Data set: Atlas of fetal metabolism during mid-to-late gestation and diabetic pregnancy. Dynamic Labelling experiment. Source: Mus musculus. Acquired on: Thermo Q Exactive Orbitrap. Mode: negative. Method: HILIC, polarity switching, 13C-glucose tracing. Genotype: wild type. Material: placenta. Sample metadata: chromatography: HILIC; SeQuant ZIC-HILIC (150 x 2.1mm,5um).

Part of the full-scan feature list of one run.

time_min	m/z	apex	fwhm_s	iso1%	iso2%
19.18	569.9358	1.6e4	340	-	-
19.18	492.7925	1.1e4	319	-	-
19.18	394.8584	1.1e4	16	-	-
19.18	118.9503	8.5e3	26	-	-
19.18	297.9164	8.3e3	46	-	-
19.24	105.9346	2.1e4	89	-	-
19.29	652.7588	1.4e4	287	-	-
19.29	186.1602	9.4e3	46	-	-
19.29	109.9407	8.8e3	49	-	-
19.34	297.2428	9.1e3	112	-	-
19.34	256.9230	8.5e3	33	-	-
19.34	558.7656	7.9e3	16	-	-
19.34	120.0442	6.9e3	26	-	-
19.40	570.8100	1.0e4	220	-	-
19.40	116.0785	8.7e3	145	-	-
19.40	135.0287	8.0e3	17	-	-
19.40	259.9201	7.2e3	26	-	-
19.46	152.0010	8.7e3	49	-	-
19.46	116.0704	8.1e3	161	-	-
19.46	358.8796	7.4e3	23	-	-
19.51	99.0075	1.0e4	191	-	-
19.51	140.9849	8.9e3	17	-	-
19.51	139.0500	8.0e3	43	-	-
19.56	336.8671	1.5e5	360	-	-
19.56	279.9060	8.9e3	132	-	-
19.56	124.0061	7.4e3	27	-	-
19.68	294.9109	1.3e5	374	-	-
19.68	264.1599	8.9e3	106	-	-
19.68	253.0859	8.5e3	53	-	-
19.68	367.8537	8.2e3	23	-	-
19.73	458.8061	1.0e4	76	-	-
19.73	336.8791	7.8e3	13	-	-
19.79	322.8928	8.2e3	30	-	-
19.79	277.8999	7.9e3	50	-	-
19.85	303.9112	1.4e4	378	-	-
19.85	347.8579	1.2e4	238	-	-
19.85	434.8626	9.1e3	102	-	-
19.85	425.8520	8.6e3	37	-	-
19.85	114.9568	7.6e3	56	-	-
19.90	256.9152	3.1e4	347	-	-
19.90	380.8615	6.5e3	27	-	-
19.96	378.8564	1.4e4	354	-	-
19.96	317.8920	8.1e3	33	-	-
19.96	108.0442	7.8e3	132	-	-
19.96	153.0908	7.4e3	53	-	-
19.96	156.8936	7.0e3	26	-	-
20.01	134.8933	2.8e4	92	-	-
20.01	397.8369	1.7e4	330	-	-
20.01	592.7926	9.3e3	43	-	-
20.01	94.0077	8.0e3	27	-	-
20.01	226.1076	6.5e3	20	-	-
20.07	454.8366	1.8e4	357	-	-
20.07	386.8465	1.3e4	86	-	-
20.07	380.8738	8.9e3	112	-	-
20.07	280.9147	7.6e3	36	-	-
20.12	147.0287	1.1e4	237	-	-
20.12	358.8910	1.1e4	260	-	-
20.12	136.8904	1.0e4	53	-	-
20.12	133.9904	1.0e4	296	-	-
20.12	292.9032	9.3e3	53	-	-
20.12	412.8614	9.1e3	99	-	-
20.12	256.9228	8.4e3	16	-	-
20.18	208.9336	1.6e4	89	-	-
20.18	194.9131	9.2e3	36	-	-
20.18	192.0220	8.7e3	42	-	-
20.18	325.1835	7.6e3	46	-	-
20.23	492.8612	9.0e3	36	-	-
20.23	319.8982	9.0e3	56	-	-
20.23	518.8173	8.8e3	20	-	-
20.23	259.9200	8.5e3	56	-	-
20.23	159.8925	7.8e3	26	-	-
20.23	145.0857	7.6e3	26	-	-
20.29	292.8744	1.3e4	395	-	-
20.29	172.9914	9.6e3	185	-	-
20.29	250.9182	9.3e3	208	-	-
20.29	119.0237	8.9e3	33	-	-
20.29	135.0286	8.4e3	43	-	-
20.29	164.0452	8.2e3	36	-	-
20.34	547.9539	2.5e4	263	-	-
20.34	276.9257	2.2e4	240	-	-
20.34	356.8746	1.4e4	293	-	-
20.34	194.9141	9.3e3	53	-	-
20.34	297.9164	8.2e3	56	-	-
20.40	116.9321	1.3e4	251	-	-
20.40	311.9132	9.3e3	158	-	-
20.40	125.0231	9.2e3	63	-	-
20.40	177.9019	9.1e3	49	-	-
20.45	315.8845	5.3e4	303	-	-
20.45	574.7815	1.3e4	230	-	-
20.45	312.9028	1.2e4	210	-	-
20.45	449.8696	9.2e3	20	-	-
20.45	160.8914	8.1e3	53	-	-
20.45	221.0810	7.7e3	23	-	-
20.45	146.9861	7.5e3	59	-	-
20.50	215.0551	9.5e3	26	-	-
20.50	444.0236	8.9e3	36	-	-
20.50	260.1285	7.4e3	13	-	-
20.50	553.7995	6.6e3	20	-	-
20.56	295.9107	1.6e4	334	-	-
20.61	496.8049	1.3e4	274	-	-
